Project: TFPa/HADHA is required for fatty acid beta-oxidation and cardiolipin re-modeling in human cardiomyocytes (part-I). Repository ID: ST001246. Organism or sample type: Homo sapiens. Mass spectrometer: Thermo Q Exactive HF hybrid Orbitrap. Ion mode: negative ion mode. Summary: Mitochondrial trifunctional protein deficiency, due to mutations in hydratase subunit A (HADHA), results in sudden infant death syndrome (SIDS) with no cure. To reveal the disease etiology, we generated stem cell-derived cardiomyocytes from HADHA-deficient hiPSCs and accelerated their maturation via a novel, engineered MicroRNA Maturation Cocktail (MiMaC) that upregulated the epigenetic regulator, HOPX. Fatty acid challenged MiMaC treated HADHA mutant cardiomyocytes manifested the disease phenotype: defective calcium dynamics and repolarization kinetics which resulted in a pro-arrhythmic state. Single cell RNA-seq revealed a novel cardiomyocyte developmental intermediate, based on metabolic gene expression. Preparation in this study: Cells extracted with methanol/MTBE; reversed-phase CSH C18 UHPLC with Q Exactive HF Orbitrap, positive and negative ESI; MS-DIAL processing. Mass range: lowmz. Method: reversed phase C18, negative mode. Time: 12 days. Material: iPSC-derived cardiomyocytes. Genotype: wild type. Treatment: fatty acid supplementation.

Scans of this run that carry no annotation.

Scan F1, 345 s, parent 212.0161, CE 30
        MZ  Rel. Int.
   92.0493         28
  136.0426         23
  141.0005         30
  146.0965         46
  148.1122        100
  156.0114         20
  212.0138          7

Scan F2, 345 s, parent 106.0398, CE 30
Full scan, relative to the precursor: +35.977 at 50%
        MZ  Rel. Int.
   71.9506          3
  106.0398        100

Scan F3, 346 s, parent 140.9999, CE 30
        MZ  Rel. Int.
   92.0623         90
  108.0987        100

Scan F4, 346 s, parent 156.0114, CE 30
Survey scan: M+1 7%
        MZ  Rel. Int.
   78.9722          2
   79.9796          2
   92.0493         35
  156.0115        100

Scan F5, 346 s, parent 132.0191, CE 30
        MZ  Rel. Int.
   77.0132        100
   90.0089         22
   91.0291         46
  101.9480         24
  132.0190         23

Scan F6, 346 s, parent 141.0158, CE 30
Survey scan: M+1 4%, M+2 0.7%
        MZ  Rel. Int.
   74.1835         20
   89.9272         25
  102.3252         18
  141.0195        100

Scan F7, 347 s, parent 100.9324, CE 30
        MZ  Rel. Int.
   99.9246         74
  100.9324        100

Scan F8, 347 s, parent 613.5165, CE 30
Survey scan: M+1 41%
        MZ  Rel. Int.
  295.2850         21
  304.2358         20
  481.2993         68
  553.5299        100

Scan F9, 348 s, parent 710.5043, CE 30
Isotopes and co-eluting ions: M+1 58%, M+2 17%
        MZ  Rel. Int.
  100.9323         33
  115.9195        100
  158.9746         46

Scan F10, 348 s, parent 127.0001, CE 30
        MZ  Rel. Int.
   71.2106         91
   78.4420         92
  113.6174        100

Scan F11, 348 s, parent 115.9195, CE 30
        MZ  Rel. Int.
   89.0133         75
   99.9247         13
  115.9195        100

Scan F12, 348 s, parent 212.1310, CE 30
        MZ  Rel. Int.
   92.0493         26
  134.0272          5
  136.0425         19
  141.0004         28
  146.0965         42
  148.1122        100
  156.0114         21

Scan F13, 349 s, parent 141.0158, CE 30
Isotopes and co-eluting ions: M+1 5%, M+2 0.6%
        MZ  Rel. Int.
   76.4729         22
  108.8030         34
  114.0086         31
  141.0194        100

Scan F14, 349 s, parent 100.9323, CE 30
        MZ  Rel. Int.
   99.9246         84
  100.9324        100

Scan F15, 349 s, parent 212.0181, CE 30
        MZ  Rel. Int.
   92.0493         27
  136.0426         18
  141.0005         32
  146.0965         42
  148.1122        100
  156.0113         19

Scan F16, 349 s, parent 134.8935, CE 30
        MZ  Rel. Int.
   99.9248          1
  134.8936        100

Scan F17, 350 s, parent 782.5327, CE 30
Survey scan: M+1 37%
        MZ  Rel. Int.
  255.2331         32
  281.2488        100
  436.2843          5
  700.5311         43

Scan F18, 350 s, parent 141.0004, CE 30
        MZ  Rel. Int.
  129.7614        100

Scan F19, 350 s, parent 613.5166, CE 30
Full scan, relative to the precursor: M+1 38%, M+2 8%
        MZ  Rel. Int.
   86.9919          5
   87.9792          5
  281.7413          5
  295.2832         20
  296.2883         10
  345.7353          5
  357.7894          6
  480.2957          7
  481.3005         38
  551.5231         12
  552.5275         22
  553.5311        100
  608.1710          6

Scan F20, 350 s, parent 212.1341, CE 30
        MZ  Rel. Int.
   92.0493         29
  136.0427         24
  141.0004         31
  146.0965         49
  148.1122        100
  156.0117         22
  212.1371          8

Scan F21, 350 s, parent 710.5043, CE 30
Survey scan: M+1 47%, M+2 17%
        MZ  Rel. Int.
  100.9324         42
  115.9195        100
  158.9745         43

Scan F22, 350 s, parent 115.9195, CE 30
        MZ  Rel. Int.
   89.0133         60
   89.1071          9
   99.9246         15
  115.9195        100

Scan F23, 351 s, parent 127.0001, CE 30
        MZ  Rel. Int.
   73.0435         93
   91.5699         93
  117.4945        100

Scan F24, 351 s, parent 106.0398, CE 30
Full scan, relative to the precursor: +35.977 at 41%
        MZ  Rel. Int.
   86.7281          4
  106.0399        100

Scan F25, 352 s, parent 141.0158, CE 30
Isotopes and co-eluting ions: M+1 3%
        MZ  Rel. Int.
   91.2551         39
   95.5976         40
  113.2312         38
  141.0195        100

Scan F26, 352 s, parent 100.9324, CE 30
        MZ  Rel. Int.
   73.9992          1
   83.9300          1
  100.9323        100

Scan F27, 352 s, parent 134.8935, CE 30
        MZ  Rel. Int.
   99.9245          1
  134.8936        100

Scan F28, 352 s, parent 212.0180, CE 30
        MZ  Rel. Int.
   92.0492         31
  134.0269          6
  136.0426         23
  141.0005         33
  146.0965         48
  148.1122        100
  156.0115         23

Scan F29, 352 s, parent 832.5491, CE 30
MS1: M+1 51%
        MZ  Rel. Int.
   78.9578          6
  140.0111          6
  259.2433          8
  303.2331        100
  304.2453          5
  446.3047          6
  464.3141         16
  750.5463         49

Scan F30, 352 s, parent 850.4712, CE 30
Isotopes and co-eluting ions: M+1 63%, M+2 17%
        MZ  Rel. Int.
   78.9577         33
   99.9245          9
  115.9195          9
  141.9594         17
  179.8915         20
  196.8943         30
  205.9308          4
  217.8937          4
  267.2686         18
  303.2333         23
  305.2484          4
  403.2622         24
  483.1245          4
  488.1949          4
  530.2363         27
  790.4274         32
  832.4568         22
  850.4724        100

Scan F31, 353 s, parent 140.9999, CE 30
        MZ  Rel. Int.
   85.9814        100
   96.9889        100

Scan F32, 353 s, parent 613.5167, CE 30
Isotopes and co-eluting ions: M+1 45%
        MZ  Rel. Int.
  134.1783         18
  135.0751         17
  156.1408         14
  161.8280         15
  218.8150         15
  289.1609         17
  370.3260         14
  379.2206         13
  480.3012         25
  481.3000        100

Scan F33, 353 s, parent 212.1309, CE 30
        MZ  Rel. Int.
   92.0493         32
  134.0270          5
  136.0427         26
  141.0004         28
  146.0965         43
  148.1122        100
  156.0117         21

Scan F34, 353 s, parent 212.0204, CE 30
        MZ  Rel. Int.
   92.0494         27
  136.0425         22
  141.0004         26
  146.0966         40
  148.1122        100
  156.0117         21

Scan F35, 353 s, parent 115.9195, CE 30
        MZ  Rel. Int.
   89.0131         55
   99.9244         17
  115.9197        100

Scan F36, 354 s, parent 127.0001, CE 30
        MZ  Rel. Int.
   83.7513         89
   88.4707        100

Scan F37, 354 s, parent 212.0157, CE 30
        MZ  Rel. Int.
   92.0493         27
  134.0271          5
  136.0426         21
  141.0005         29
  146.0965         46
  148.1122        100
  156.0116         18

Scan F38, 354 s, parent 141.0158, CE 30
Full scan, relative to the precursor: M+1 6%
        MZ  Rel. Int.
   77.1371         40
   80.7905         47
  105.6134         38
  110.5397         39
  115.7990         42
  141.0194        100

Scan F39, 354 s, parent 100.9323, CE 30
        MZ  Rel. Int.
   75.0525          1
  100.9323        100

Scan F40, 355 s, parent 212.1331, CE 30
        MZ  Rel. Int.
   92.0493         28
  136.0428         19
  141.0006         25
  146.0966         37
  148.1122        100
  156.0114         20
  212.1355          6

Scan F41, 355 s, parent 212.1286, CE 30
        MZ  Rel. Int.
   92.0494         27
  134.0270          5
  136.0427         21
  141.0004         29
  146.0965         41
  148.1122        100
  156.0115         22

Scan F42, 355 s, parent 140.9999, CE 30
        MZ  Rel. Int.
   79.9931         96
  100.5763         92
  118.1713        100

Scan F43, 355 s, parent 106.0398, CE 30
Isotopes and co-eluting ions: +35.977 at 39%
        MZ  Rel. Int.
   73.3204          3
   79.9541          3
   93.3776          3
  106.0399        100

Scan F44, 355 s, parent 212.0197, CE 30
        MZ  Rel. Int.
   92.0493         26
  136.0427         21
  141.0006         30
  146.0965         43
  148.1122        100
  156.0116         21

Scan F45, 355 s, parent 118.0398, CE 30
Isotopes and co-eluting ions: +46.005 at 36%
        MZ  Rel. Int.
   91.0291         58
  111.1439          8
  118.0399        100

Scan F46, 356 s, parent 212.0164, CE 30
        MZ  Rel. Int.
   92.0493         30
  136.0427         25
  141.0005         32
  146.0965         47
  148.1122        100
  156.0114         21

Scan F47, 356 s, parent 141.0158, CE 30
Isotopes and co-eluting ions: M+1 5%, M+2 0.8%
        MZ  Rel. Int.
   71.0889         51
   72.9757         45
   81.1054         48
  141.0194        100

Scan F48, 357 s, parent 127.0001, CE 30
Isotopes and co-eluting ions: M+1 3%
        MZ  Rel. Int.
   92.8705         89
  120.3571         92
  124.0783        100

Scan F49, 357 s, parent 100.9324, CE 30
        MZ  Rel. Int.
   89.9046          1
  100.9323        100

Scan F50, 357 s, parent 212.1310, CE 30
        MZ  Rel. Int.
   92.0493         31
  134.0270          7
  136.0425         24
  141.0004         31
  146.0966         41
  148.1122        100
  156.0117         19

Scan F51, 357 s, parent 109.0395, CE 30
        MZ  Rel. Int.
   80.6070         11
   82.0284         20
  109.0395        100

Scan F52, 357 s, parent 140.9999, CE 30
        MZ  Rel. Int.
   71.1569        100
   81.8278         89

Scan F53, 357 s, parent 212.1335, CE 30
        MZ  Rel. Int.
   92.0493         27
  136.0424         23
  141.0004         28
  146.0966         43
  148.1121        100
  156.0114         23
  212.1351          7

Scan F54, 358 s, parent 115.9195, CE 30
        MZ  Rel. Int.
   74.9371         13
   89.0133         73
   99.9245         20
  115.9195        100

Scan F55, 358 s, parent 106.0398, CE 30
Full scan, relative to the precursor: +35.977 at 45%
        MZ  Rel. Int.
   79.3183          3
   86.2071          3
   91.6120          3
   96.3712          2
  106.0399        100

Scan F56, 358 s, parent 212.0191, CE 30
        MZ  Rel. Int.
   92.0493         30
  134.0270          6
  136.0427         22
  141.0005         34
  146.0964         46
  148.1121        100
  156.0115         21

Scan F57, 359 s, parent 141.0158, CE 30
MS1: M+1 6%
        MZ  Rel. Int.
   97.1356         41
  109.8927         43
  111.1210         47
  141.0196        100

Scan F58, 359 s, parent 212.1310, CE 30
        MZ  Rel. Int.
   92.0493         27
  134.0269          6
  136.0426         20
  141.0004         31
  146.0964         44
  148.1122        100
  156.0115         22

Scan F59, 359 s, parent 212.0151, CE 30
        MZ  Rel. Int.
   92.0493         28
  136.0426         22
  141.0005         29
  146.0965         43
  148.1122        100
  156.0113         19
  212.0134          8

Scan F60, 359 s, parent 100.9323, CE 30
        MZ  Rel. Int.
   86.9632          1
  100.9324        100

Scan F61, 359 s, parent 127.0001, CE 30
        MZ  Rel. Int.
  105.3047        100

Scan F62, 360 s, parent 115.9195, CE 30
        MZ  Rel. Int.
   76.0769         16
   89.0131        100
  115.9193         64

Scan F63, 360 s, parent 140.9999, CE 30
        MZ  Rel. Int.
  114.0086         85
  126.2964        100

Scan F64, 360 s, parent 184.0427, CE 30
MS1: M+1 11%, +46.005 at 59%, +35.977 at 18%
        MZ  Rel. Int.
   76.9689          5
  157.0514          3
  166.0318         12
  182.0275          2
  184.0428        100

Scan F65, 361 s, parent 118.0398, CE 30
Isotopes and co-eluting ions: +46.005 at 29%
        MZ  Rel. Int.
   91.0292         51
  118.0403        100

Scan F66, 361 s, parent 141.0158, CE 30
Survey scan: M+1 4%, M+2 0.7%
        MZ  Rel. Int.
  114.0084         34
  141.0196        100

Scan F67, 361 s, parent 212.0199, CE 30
        MZ  Rel. Int.
   92.0493         32
  134.0269          6
  136.0425         24
  141.0004         35
  146.0965         50
  148.1122        100
  156.0112         22

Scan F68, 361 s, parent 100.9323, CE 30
        MZ  Rel. Int.
   78.2950          2
   78.8246          1
  100.9324        100

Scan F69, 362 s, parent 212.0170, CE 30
        MZ  Rel. Int.
   92.0493         31
  134.0270          7
  136.0429         21
  141.0003         27
  146.0966         42
  148.1122        100
  156.0117         21
  212.0142          7

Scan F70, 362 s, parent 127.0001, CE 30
        MZ  Rel. Int.
   85.0525         91
   86.9724         77
   87.8343        100
  105.5349         97

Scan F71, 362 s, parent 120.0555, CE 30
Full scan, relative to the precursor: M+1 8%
        MZ  Rel. Int.
   79.0284          6
   79.3994          5
   96.3196          5
  120.0556        100

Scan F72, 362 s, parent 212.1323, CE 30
        MZ  Rel. Int.
   92.0493         28
  136.0426         25
  141.0005         31
  146.0965         47
  148.1122        100
  156.0114         19

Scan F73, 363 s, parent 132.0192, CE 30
        MZ  Rel. Int.
   77.0130        100
   91.0288         47
  115.8502         26

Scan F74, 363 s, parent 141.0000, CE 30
        MZ  Rel. Int.
  100.9822        100
  136.1492         95
